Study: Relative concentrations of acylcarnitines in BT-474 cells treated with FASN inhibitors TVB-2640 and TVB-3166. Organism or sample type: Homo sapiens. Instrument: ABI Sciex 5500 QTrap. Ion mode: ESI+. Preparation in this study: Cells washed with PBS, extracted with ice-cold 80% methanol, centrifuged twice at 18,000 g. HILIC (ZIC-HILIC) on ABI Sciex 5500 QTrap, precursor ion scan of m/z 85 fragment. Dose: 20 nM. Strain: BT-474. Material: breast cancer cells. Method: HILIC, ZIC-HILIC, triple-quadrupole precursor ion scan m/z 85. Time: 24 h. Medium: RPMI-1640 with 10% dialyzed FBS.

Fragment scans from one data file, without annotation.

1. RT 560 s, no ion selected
MZ, int
185.2, 200
191.3, 400
202.0, 400
208.6, 400
228.3, 999
247.4, 400
252.1, 400
255.0, 599
258.0, 400
258.6, 400
262.0, 400
281.1, 599
290.3, 400
300.5, 400
308.1, 400
308.4, 599
322.2, 400
339.9, 400
348.7, 400
371.4, 400
419.1, 599
423.4, 400

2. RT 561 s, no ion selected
MZ, int
189.9, 222
194.1, 222
206.0, 999
210.7, 222
211.1, 222
213.4, 333
218.9, 222
225.0, 333
226.9, 222
230.1, 222
232.5, 222
243.1, 333
245.2, 222
246.4, 222
251.1, 222
257.4, 222
283.3, 222
290.0, 222
290.3, 222
292.8, 222
309.5, 444
360.4, 333

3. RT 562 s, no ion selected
MZ, int
186.2, 666
201.8, 666
206.6, 666
208.4, 666
213.1, 666
214.3, 666
224.8, 666
226.9, 666
227.1, 666
228.1, 999
230.4, 999
243.0, 999
264.3, 666
277.4, 666
280.2, 999
288.1, 666
309.3, 666
319.5, 999
337.9, 666
356.9, 666
396.3, 999
425.6, 666

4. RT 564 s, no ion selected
MZ, int
185.7, 400
193.0, 599
202.2, 400
202.4, 400
206.8, 799
207.8, 999
208.1, 599
213.8, 400
221.8, 799
228.3, 599
278.2, 400
280.0, 599
280.5, 599
288.1, 799
293.5, 400
294.3, 400
295.4, 400
299.4, 400
320.7, 400
326.9, 599
387.5, 599
419.1, 599

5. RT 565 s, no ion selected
MZ, int
185.3, 666
191.3, 666
193.0, 666
200.9, 999
202.7, 666
207.7, 999
208.5, 666
211.2, 666
212.0, 666
213.0, 666
214.7, 666
234.1, 666
243.2, 999
243.9, 666
252.0, 666
273.9, 999
276.9, 999
313.7, 999
334.5, 999
340.7, 999
370.1, 999
388.8, 999

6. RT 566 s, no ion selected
MZ, int
190.9, 749
194.3, 500
201.2, 500
201.9, 500
207.8, 500
211.1, 749
216.0, 500
227.4, 749
228.1, 749
231.2, 749
241.3, 500
247.7, 999
262.2, 500
271.1, 500
281.1, 500
288.2, 500
289.0, 500
289.3, 749
292.1, 500
339.8, 999
344.7, 500
359.8, 500

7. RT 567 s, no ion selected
MZ, int
187.4, 500
191.0, 749
202.4, 500
206.8, 500
208.1, 749
209.0, 999
211.2, 999
212.8, 500
217.1, 500
227.0, 500
228.0, 500
231.1, 500
247.0, 500
247.9, 749
248.1, 500
248.9, 500
251.7, 500
255.4, 500
272.0, 500
281.8, 500
285.2, 500
416.0, 749

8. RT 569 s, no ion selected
MZ, int
186.2, 749
190.4, 250
206.3, 250
208.1, 500
211.0, 500
213.1, 500
225.1, 500
228.4, 999
244.3, 500
248.3, 500
252.3, 500
256.2, 500
269.2, 500
273.3, 500
273.9, 749
274.2, 500
288.2, 500
301.4, 999
311.2, 500
323.1, 500
333.6, 500
364.5, 500

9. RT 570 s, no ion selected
MZ, int
188.1, 799
188.3, 200
197.0, 599
211.0, 400
214.5, 400
239.4, 599
252.3, 799
256.2, 400
256.5, 400
274.3, 400
280.2, 999
293.8, 799
298.5, 400
301.0, 400
302.5, 599
302.7, 400
325.0, 400
335.6, 599
340.2, 400
348.4, 400
360.1, 400
382.6, 400

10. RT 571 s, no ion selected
MZ, int
185.2, 400
186.7, 200
187.0, 400
194.4, 400
197.3, 400
201.0, 200
208.4, 999
211.1, 400
211.4, 400
213.5, 400
216.6, 400
248.2, 400
256.3, 400
285.2, 400
298.5, 400
300.1, 599
313.2, 599
323.1, 400
376.4, 400
396.3, 599
402.9, 599
406.4, 400

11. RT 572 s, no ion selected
MZ, int
187.6, 333
190.4, 666
193.8, 333
202.5, 333
203.2, 333
207.1, 500
208.0, 333
208.4, 500
211.0, 333
213.9, 333
231.4, 333
243.3, 500
244.0, 333
246.0, 333
247.9, 333
248.3, 333
261.5, 333
262.8, 833
266.4, 333
318.3, 500
336.8, 500
340.7, 999

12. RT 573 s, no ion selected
MZ, int
188.3, 400
188.9, 400
202.1, 400
202.6, 400
208.1, 599
208.4, 400
211.1, 400
216.6, 599
228.0, 400
228.2, 999
230.1, 599
239.2, 599
248.0, 400
258.8, 599
264.1, 400
269.2, 400
280.9, 400
299.3, 400
316.2, 400
338.2, 400
341.1, 599
399.3, 799
